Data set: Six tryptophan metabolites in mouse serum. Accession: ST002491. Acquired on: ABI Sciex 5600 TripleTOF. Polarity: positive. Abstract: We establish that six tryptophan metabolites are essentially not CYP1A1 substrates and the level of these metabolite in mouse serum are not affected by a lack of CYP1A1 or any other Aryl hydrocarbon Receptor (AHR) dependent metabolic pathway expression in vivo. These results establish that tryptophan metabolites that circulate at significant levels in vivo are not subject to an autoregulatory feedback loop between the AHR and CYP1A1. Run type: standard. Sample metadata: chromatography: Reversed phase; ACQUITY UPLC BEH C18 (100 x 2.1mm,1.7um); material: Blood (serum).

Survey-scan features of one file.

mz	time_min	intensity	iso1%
331.886	8.20	6.7e1	-
262.855	8.20	6.6e1	-
342.100	8.20	4.7e1	-
237.148	8.20	4.6e1	-
56.049	8.20	3.7e1	-
84.496	8.20	3.0e1	-
363.074	8.25	1.5e2	-
393.208	8.25	1.1e2	-
250.185	8.25	6.4e1	-
197.118	8.25	5.4e1	-
221.116	8.25	4.7e1	-
184.885	8.25	4.6e1	-
79.997	8.25	2.8e1	-
285.880	8.29	6.5e1	-
215.086	8.33	5.6e1	-
369.189	8.33	4.7e1	-
91.504	8.33	2.5e1	-
243.884	8.38	4.7e1	-
223.095	8.42	1.6e2	-
386.153	8.42	7.1e1	-
139.987	8.42	4.7e1	-
207.101	8.42	4.2e1	-
125.961	8.46	4.8e1	-
177.054	8.46	4.6e1	-
226.910	8.46	4.1e1	-
121.064	8.46	3.1e1	-
331.210	8.51	9.5e2	15
365.136	8.51	8.4e1	-
235.131	8.51	6.8e1	-
186.982	8.51	5.0e1	-
218.928	8.51	4.9e1	-
262.859	8.51	4.8e1	-
191.104	8.55	2.3e2	-
309.227	8.55	1.5e2	-
370.837	8.55	6.8e1	-
354.285	8.55	6.0e1	-
215.089	8.55	5.8e1	-
536.166	8.55	5.1e1	-
61.007	8.55	4.9e1	-
184.114	8.59	5.0e2	-
217.957	8.59	2.4e2	-
204.098	8.59	1.3e2	-
233.112	8.59	1.1e2	-
249.112	8.59	1.0e2	-
291.860	8.59	6.3e1	-
361.233	8.63	2.5e2	-
145.929	8.63	2.3e2	-
329.193	8.63	2.0e2	-
277.104	8.63	1.8e2	-
205.084	8.63	1.5e2	-
323.146	8.63	1.3e2	-
313.906	8.63	1.3e2	-
141.071	8.63	1.2e2	-
349.191	8.63	1.1e2	-
62.865	8.63	1.1e2	-
305.158	8.63	1.0e2	-
215.128	8.63	6.4e1	-
277.139	8.63	6.1e1	-
141.090	8.63	5.2e1	-
114.970	8.68	1.8e2	-
273.170	8.68	1.3e2	-
332.096	8.68	1.2e2	-
303.140	8.68	1.1e2	-
67.021	8.68	1.0e2	-
157.083	8.68	9.1e1	-
253.910	8.68	8.6e1	-
179.106	8.68	7.3e1	-
185.080	8.68	5.5e1	-
102.091	8.68	5.5e1	-
129.952	8.68	3.1e1	-
786.601	8.72	1.3e2	-
249.185	8.76	1.5e2	-
787.596	8.76	1.3e2	-
243.120	8.76	1.2e2	-
267.123	8.76	1.0e2	-
371.105	8.76	8.9e1	-
526.290	8.76	7.6e1	-
256.077	8.76	6.5e1	-
135.926	8.76	6.1e1	-
241.253	8.76	4.7e1	-
74.060	8.76	4.5e1	-
233.078	8.81	2.6e2	-
225.108	8.81	1.8e2	-
305.154	8.81	1.1e2	-
253.141	8.81	9.6e1	-
183.072	8.81	9.5e1	-
148.932	8.81	9.2e1	-
457.262	8.81	8.6e1	-
251.164	8.81	7.2e1	-
117.959	8.81	6.6e1	-
209.117	8.81	6.2e1	-
88.076	8.81	5.6e1	-
131.116	8.81	3.9e1	-
123.965	8.81	3.3e1	-
417.166	8.85	3.9e2	-
301.163	8.85	9.2e1	-
439.151	8.85	7.0e1	-
87.936	8.85	5.3e1	-
167.107	8.85	5.2e1	-
351.179	8.85	4.5e1	-
445.117	8.89	6.2e1	-
243.883	8.89	6.1e1	-
314.146	8.89	5.9e1	-
256.082	8.89	4.8e1	-
265.144	8.89	4.5e1	-
313.904	8.94	1.0e2	-
179.105	8.94	4.8e1	-
209.080	8.98	8.9e1	-
249.148	8.98	6.0e1	-
253.103	8.98	5.6e1	-
212.880	8.98	4.3e1	-
103.955	8.98	4.1e1	-
222.147	9.02	1.7e2	-
209.942	9.02	6.9e1	-
153.090	9.02	4.9e1	-
157.121	9.02	4.5e1	-
169.085	9.02	3.5e1	-
331.887	9.07	6.5e1	-
235.096	9.07	5.5e1	-
303.121	9.11	1.3e2	-
293.135	9.11	1.3e2	-
386.152	9.11	1.1e2	-
371.101	9.11	1.1e2	-
140.994	9.11	9.0e1	-
215.090	9.11	8.9e1	-
177.091	9.11	8.8e1	-
237.148	9.11	8.5e1	-
259.114	9.11	7.4e1	-
110.007	9.11	7.4e1	-
118.086	9.15	6.3e2	-
335.126	9.15	4.7e2	30
301.142	9.15	2.3e2	-
277.105	9.15	2.1e2	-
134.081	9.15	2.1e2	-
311.150	9.15	1.6e2	-
116.070	9.15	1.5e2	-
281.136	9.15	1.3e2	-
276.120	9.15	1.2e2	-
359.204	9.15	1.2e2	-
179.108	9.15	1.1e2	-
142.965	9.15	9.9e1	-
249.111	9.15	9.8e1	-
536.167	9.15	9.5e1	-
163.074	9.15	8.6e1	-
269.137	9.15	8.5e1	-
369.190	9.15	7.9e1	-
361.236	9.15	7.8e1	-
225.912	9.15	7.7e1	-
223.096	9.15	7.7e1	-
184.885	9.15	7.0e1	-
160.961	9.15	5.9e1	-
283.156	9.15	5.2e1	-
139.988	9.20	5.3e1	-
273.107	9.20	4.7e1	-
350.066	9.24	8.7e1	-
325.163	9.28	1.1e2	-
197.116	9.28	6.7e1	-
159.115	9.28	6.6e1	-
221.116	9.28	5.4e1	-
262.857	9.28	5.4e1	-
238.114	9.28	4.5e1	-
210.939	9.28	4.3e1	-
285.130	9.33	8.8e1	-
351.098	9.33	6.9e1	-
245.890	9.33	6.1e1	-
307.861	9.33	5.2e1	-
365.193	9.37	5.1e1	-
121.101	9.41	9.2e1	-
167.106	9.41	5.8e1	-
315.179	9.46	3.5e2	-
313.144	9.46	3.0e2	-
787.600	9.46	2.7e2	-
392.286	9.46	2.6e2	-
275.888	9.46	2.5e2	-
178.121	9.46	2.1e2	-
181.084	9.46	2.0e2	-
275.163	9.46	2.0e2	-
193.122	9.46	2.0e2	-
261.130	9.46	1.7e2	-
171.993	9.46	1.6e2	-
361.234	9.46	1.6e2	-
285.881	9.46	1.5e2	-
138.974	9.46	1.4e2	-
87.924	9.46	1.3e2	-
253.182	9.46	1.2e2	-
241.884	9.46	1.2e2	-
273.169	9.46	1.2e2	-
62.865	9.46	1.2e2	-
301.075	9.46	1.1e2	-
760.585	9.46	1.1e2	-
237.113	9.46	9.2e1	-
215.124	9.46	6.4e1	-
231.097	9.46	5.9e1	-
91.504	9.46	4.7e1	-
786.594	9.50	1.3e2	-
310.114	9.50	7.5e1	-
234.097	9.50	7.0e1	-
215.127	9.50	6.4e1	-
227.129	9.50	6.4e1	-
183.136	9.54	1.1e3	-
303.885	9.54	1.7e2	-
332.093	9.54	1.4e2	-
229.141	9.54	1.3e2	-
235.131	9.54	1.2e2	-
257.145	9.54	1.1e2	-
349.180	9.54	1.1e2	-
429.241	9.54	9.1e1	-
115.939	9.54	6.8e1	-
265.181	9.54	6.6e1	-
167.071	9.54	5.8e1	-
295.086	9.54	5.7e1	-
56.155	9.54	5.3e1	-
79.996	9.54	5.0e1	-
144.065	9.54	4.7e1	-
83.060	9.54	4.2e1	-
212.881	9.54	4.1e1	-
331.886	9.58	7.8e1	-
327.077	9.58	7.6e1	-
317.146	9.58	5.9e1	-
186.979	9.58	5.6e1	-
253.178	9.63	5.1e1	-
136.061	9.67	8.5e1	-
372.101	9.67	8.0e1	-
225.915	9.67	6.9e1	-
323.149	9.67	6.2e1	-
225.148	9.67	6.0e1	-
267.119	9.67	5.7e1	-
94.965	9.67	4.5e1	-
56.049	9.67	3.3e1	-
239.127	9.71	8.0e1	-
365.134	9.71	6.3e1	-
226.181	9.76	6.5e1	-
347.163	9.76	5.9e1	-
72.081	9.76	3.6e1	-
96.960	9.80	4.4e2	-
279.094	9.80	1.8e2	-
502.291	9.80	1.3e2	-
285.132	9.80	8.7e1	-
237.941	9.80	7.4e1	-
542.327	9.80	6.8e1	-
365.196	9.80	6.4e1	-
87.936	9.80	4.3e1	-
389.252	9.84	7.3e2	19
162.076	9.84	3.5e2	-
293.855	9.84	2.0e2	-
371.315	9.84	1.7e2	-
245.079	9.84	1.6e2	-
367.273	9.84	1.3e2	-
141.071	9.84	1.1e2	-
183.073	9.84	1.0e2	-
290.860	9.84	9.5e1	-
83.940	9.84	8.3e1	-
98.998	9.84	6.2e1	-
88.075	9.84	5.8e1	-
197.079	9.84	4.4e1	-
329.156	9.89	8.7e1	-
353.158	9.89	6.5e1	-
309.168	9.89	5.7e1	-
191.128	9.93	5.1e2	-
262.050	9.93	3.4e2	-
73.028	9.93	2.3e2	-
784.584	9.93	2.2e2	-
335.155	9.93	1.2e2	-
191.935	9.93	7.4e1	-
812.608	9.97	1.5e2	-
811.604	9.97	1.4e2	-
131.929	9.97	1.3e2	-
309.130	9.97	9.7e1	-
349.195	9.97	9.4e1	-
101.964	9.97	8.8e1	-
233.078	9.97	8.6e1	-
204.097	9.97	8.4e1	-
259.117	9.97	8.1e1	-
139.987	9.97	6.6e1	-
323.182	9.97	6.1e1	-
109.943	9.97	5.9e1	-
335.221	9.97	5.2e1	-
207.137	9.97	4.5e1	-
253.910	10.02	1.1e2	-
250.178	10.02	7.6e1	-
332.097	10.02	7.5e1	-
351.178	10.02	7.5e1	-
308.202	10.02	7.5e1	-
425.166	10.06	4.7e2	31
336.129	10.06	1.6e2	-
249.110	10.06	1.5e2	-
279.159	10.06	1.1e2	-
109.102	10.06	1.1e2	-
293.137	10.06	1.1e2	-
235.170	10.06	1.0e2	-
348.889	10.06	1.0e2	-
215.122	10.06	9.1e1	-
80.050	10.06	6.4e1	-
123.964	10.06	6.0e1	-
135.926	10.06	5.0e1	-
91.054	10.06	4.1e1	-
241.105	10.10	3.5e2	-
832.589	10.10	2.3e2	-
366.140	10.10	2.3e2	-
295.152	10.10	2.3e2	-
373.184	10.10	2.0e2	-
233.151	10.10	1.6e2	-
536.162	10.10	1.2e2	-
327.079	10.10	1.1e2	-
184.983	10.10	1.1e2	-
417.213	10.10	9.1e1	-
56.155	10.10	7.0e1	-
253.104	10.15	2.2e2	-
313.147	10.15	1.8e2	-
441.210	10.15	1.7e2	-
274.094	10.15	1.6e2	-
245.077	10.15	1.3e2	-
157.084	10.15	9.6e1	-
195.138	10.15	9.0e1	-
202.217	10.15	6.5e1	-
402.807	10.15	6.1e1	-
69.044	10.15	5.7e1	-
210.938	10.15	5.0e1	-
72.080	10.15	4.5e1	-
257.137	10.19	3.9e2	-
139.111	10.19	9.2e1	-
125.093	10.19	4.3e1	-
371.104	10.23	7.7e1	-
197.115	10.23	4.8e1	-
117.958	10.23	3.7e1	-
266.173	10.28	1.2e3	-
244.191	10.28	1.0e3	-
55.006	10.28	1.9e2	-
197.080	10.32	5.7e1	-
290.859	10.32	5.1e1	-
236.163	10.36	4.5e2	-
214.180	10.36	2.6e2	-
245.080	10.36	9.6e1	-
234.098	10.36	7.0e1	-
160.961	10.36	4.8e1	-
249.185	10.40	1.7e2	-
610.180	10.40	1.6e2	-
325.162	10.40	8.9e1	-
184.885	10.40	8.3e1	-
169.088	10.40	7.9e1	-
237.148	10.40	7.7e1	-
186.979	10.40	7.3e1	-
205.085	10.40	6.9e1	-
263.900	10.40	6.8e1	-
291.860	10.40	6.5e1	-
256.081	10.40	6.1e1	-
173.078	10.45	2.7e2	-
835.606	10.45	1.9e2	-
356.281	10.45	1.4e2	-
249.146	10.45	1.1e2	-
251.162	10.45	1.0e2	-
525.288	10.45	9.7e1	-
397.184	10.45	9.2e1	-
527.297	10.45	9.1e1	-
542.326	10.45	8.5e1	-
191.105	10.45	8.0e1	-
273.169	10.45	4.5e1	-
213.146	10.53	6.5e2	-
56.011	10.58	1.6e2	-
239.127	10.58	1.2e2	-
355.109	10.58	1.1e2	-
237.110	10.58	1.1e2	-
136.062	10.58	9.0e1	-
393.209	10.58	8.7e1	-
307.186	10.58	8.7e1	-
215.090	10.58	8.3e1	-
265.178	10.62	1.4e2	-
568.342	10.62	1.4e2	-
250.181	10.62	1.2e2	-
245.192	10.62	7.0e1	-
204.098	10.62	6.4e1	-
115.938	10.62	4.8e1	-
281.051	10.62	4.4e1	-
349.183	10.66	1.2e2	-
83.940	10.66	5.8e1	-
262.856	10.66	5.0e1	-
227.126	10.71	4.6e2	-
61.039	10.71	2.0e2	-
307.152	10.71	9.0e1	-
151.112	10.71	7.7e1	-
279.123	10.71	6.1e1	-
113.059	10.71	4.7e1	-
392.287	10.75	3.1e2	40
184.058	10.75	2.9e2	-
439.255	10.75	2.2e2	-
331.209	10.75	1.6e2	-
257.138	10.75	1.3e2	-
293.855	10.75	1.3e2	-
235.169	10.75	1.3e2	-
295.152	10.75	1.2e2	-
167.917	10.75	1.2e2	-
293.138	10.75	8.8e1	-
445.121	10.75	8.7e1	-
297.166	10.75	8.0e1	-
261.111	10.79	4.2e2	-
393.298	10.79	2.9e2	-
833.576	10.79	2.2e2	-
806.568	10.79	1.7e2	-
373.183	10.79	1.6e2	-
128.970	10.79	1.3e2	-
